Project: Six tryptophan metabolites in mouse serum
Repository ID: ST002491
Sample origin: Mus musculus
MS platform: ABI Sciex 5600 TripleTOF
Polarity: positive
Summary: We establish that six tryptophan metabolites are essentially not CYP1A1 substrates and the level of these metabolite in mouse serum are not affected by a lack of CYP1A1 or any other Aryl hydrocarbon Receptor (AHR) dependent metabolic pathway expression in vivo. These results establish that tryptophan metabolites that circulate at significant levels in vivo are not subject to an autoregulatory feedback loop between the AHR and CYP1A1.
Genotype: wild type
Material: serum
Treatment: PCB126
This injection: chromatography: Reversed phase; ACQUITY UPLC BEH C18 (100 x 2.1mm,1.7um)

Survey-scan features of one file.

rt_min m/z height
1.74 405.283 5.2e2
1.74 454.308 5.1e2
1.74 393.296 3.8e2
1.78 393.034 2.0e3
1.78 377.057 1.9e3
1.78 387.942 1.6e3
1.78 380.005 1.6e3
1.78 619.368 6.7e2
1.78 241.155 6.2e2
1.78 227.089 5.6e2
1.78 316.181 5.3e2
1.78 392.004 5.2e2
1.78 366.025 4.3e2
1.78 490.307 2.4e2
1.82 322.108 2.1e3
1.82 353.017 1.9e3
1.82 231.084 1.7e3
1.82 189.956 1.3e3
1.82 162.997 1.1e3
1.82 406.006 1.1e3
1.82 270.922 9.6e2
1.82 429.980 9.1e2
1.82 337.045 8.6e2
1.82 272.969 8.0e2
1.82 394.956 7.7e2
1.82 409.924 7.4e2
1.82 73.028 7.0e2
1.82 428.080 6.1e2
1.82 230.983 5.9e2
1.82 156.980 5.8e2
1.82 333.999 5.4e2
1.82 288.985 5.0e2
1.82 55.017 4.3e2
1.82 351.026 3.4e2
1.82 254.985 3.2e2
1.82 400.019 2.9e2
1.86 172.954 3.3e2
1.90 217.951 6.2e2
1.90 211.095 3.2e2
1.94 269.137 4.1e2
1.94 338.221 3.4e2
1.94 279.180 3.2e2
1.94 423.296 3.0e2
1.94 291.954 2.6e2
1.94 427.018 2.5e2
1.98 154.048 3.7e2
2.02 396.265 5.9e2
2.02 368.273 3.9e2
2.02 240.970 3.5e2
2.06 554.366 6.2e2
2.06 382.965 6.1e2
2.06 281.107 3.9e2
2.06 707.452 3.9e2
2.06 206.979 3.4e2
2.06 220.002 3.3e2
2.06 598.425 3.3e2
2.06 445.239 3.0e2
2.06 115.076 2.4e2
2.06 59.049 2.1e2
2.10 204.979 1.7e3
2.10 540.342 4.2e2
2.10 194.950 4.1e2
2.10 568.376 3.7e2
2.14 127.037 1.8e3
2.14 554.356 7.5e2
2.14 381.963 5.6e2
2.14 581.390 5.5e2
2.14 185.041 5.0e2
2.14 339.037 4.8e2
2.14 247.050 4.7e2
2.14 323.108 4.4e2
2.14 164.920 4.2e2
2.14 481.335 4.2e2
2.14 306.003 3.7e2
2.18 366.062 2.0e3
2.18 263.021 1.9e3
2.18 203.972 1.6e3
2.18 360.990 1.6e3
2.18 351.097 1.6e3
2.18 335.119 1.3e3
2.18 218.995 1.2e3
2.18 217.987 1.2e3
2.18 359.983 1.1e3
2.18 345.017 1.1e3
2.18 367.069 9.4e2
2.18 149.019 7.3e2
2.18 338.030 6.7e2
2.18 517.298 5.9e2
2.18 256.943 5.8e2
2.18 175.976 5.1e2
2.18 87.044 4.8e2
2.18 362.989 4.4e2
2.18 540.374 4.1e2
2.18 185.079 3.6e2
2.18 633.382 3.0e2
2.18 302.096 2.2e2
2.22 284.098 1.4e3
2.22 251.064 1.4e3
2.22 69.069 7.2e2
2.26 293.197 8.9e2
2.26 656.427 8.3e2
2.26 422.276 4.8e2
2.30 154.084 1.8e3
2.30 597.385 1.5e3
2.30 699.489 1.4e3
2.30 306.082 1.2e3
2.30 626.411 1.0e3
2.30 574.159 9.4e2
2.30 173.029 8.0e2
2.30 481.301 7.9e2
2.30 131.691 7.4e2
2.30 200.000 7.1e2
2.30 408.151 7.0e2
2.30 371.209 6.6e2
2.30 134.107 5.4e2
2.30 189.007 4.0e2
2.30 279.180 4.0e2
2.30 440.324 3.3e2
2.30 139.963 2.5e2
2.34 155.082 1.2e3
2.34 714.476 1.2e3
2.34 374.066 6.3e2
2.34 175.047 5.0e2
2.34 173.961 4.6e2
2.34 286.283 3.9e2
2.34 71.929 3.3e2
2.38 628.433 1.4e3
2.38 153.066 1.3e3
2.38 539.377 7.0e2
2.38 526.367 6.9e2
2.38 390.255 6.5e2
2.38 128.070 6.3e2
2.38 387.027 5.9e2
2.38 157.967 3.7e2
2.38 236.940 3.6e2
2.38 59.049 2.9e2
2.42 625.423 1.2e3
2.42 352.234 6.6e2
2.42 452.286 6.4e2
2.42 598.383 6.2e2
2.42 415.084 6.0e2
2.42 741.499 5.8e2
2.42 410.280 5.6e2
2.42 279.184 5.5e2
2.42 568.374 4.7e2
2.42 510.334 3.4e2
2.46 285.280 1.4e3
2.46 257.248 1.2e3
2.46 656.430 7.8e2
2.46 394.243 6.4e2
2.46 591.367 6.4e2
2.46 392.287 5.2e2
2.46 136.040 3.6e2
2.46 216.056 3.3e2
2.50 366.251 9.5e2
2.50 727.483 9.4e2
2.50 715.520 8.7e2
2.50 642.450 8.7e2
2.50 612.405 7.2e2
2.50 523.349 7.0e2
2.50 110.008 6.1e2
2.50 671.448 5.8e2
2.50 482.341 4.7e2
2.50 656.463 3.7e2
2.50 272.155 3.3e2
2.50 99.968 2.9e2
2.54 308.089 2.1e3
2.54 351.181 1.9e3
2.54 302.134 8.9e2
2.54 485.119 2.9e2
2.58 221.093 1.1e3
2.58 347.158 9.5e2
2.58 324.237 8.4e2
2.58 415.234 8.3e2
2.58 657.436 8.0e2
2.58 355.075 7.3e2
2.58 186.960 5.8e2
2.58 649.408 4.9e2
2.58 182.986 4.7e2
2.62 162.055 1.1e3
2.62 192.088 1.0e3
2.62 321.079 9.7e2
2.62 401.616 9.7e2
2.62 571.396 3.9e2
2.62 347.063 3.1e2
2.62 555.372 2.8e2
2.65 337.223 7.3e2
2.65 299.114 3.1e2
2.65 281.074 2.7e2
2.69 389.250 1.1e3
2.69 144.065 3.5e2
2.69 445.242 3.1e2
2.69 310.231 2.1e2
2.73 173.079 1.0e3
2.73 435.298 5.7e2
2.73 201.075 4.3e2
2.73 473.272 4.3e2
2.73 274.171 3.7e2
2.73 451.289 2.8e2
2.73 61.040 2.6e2
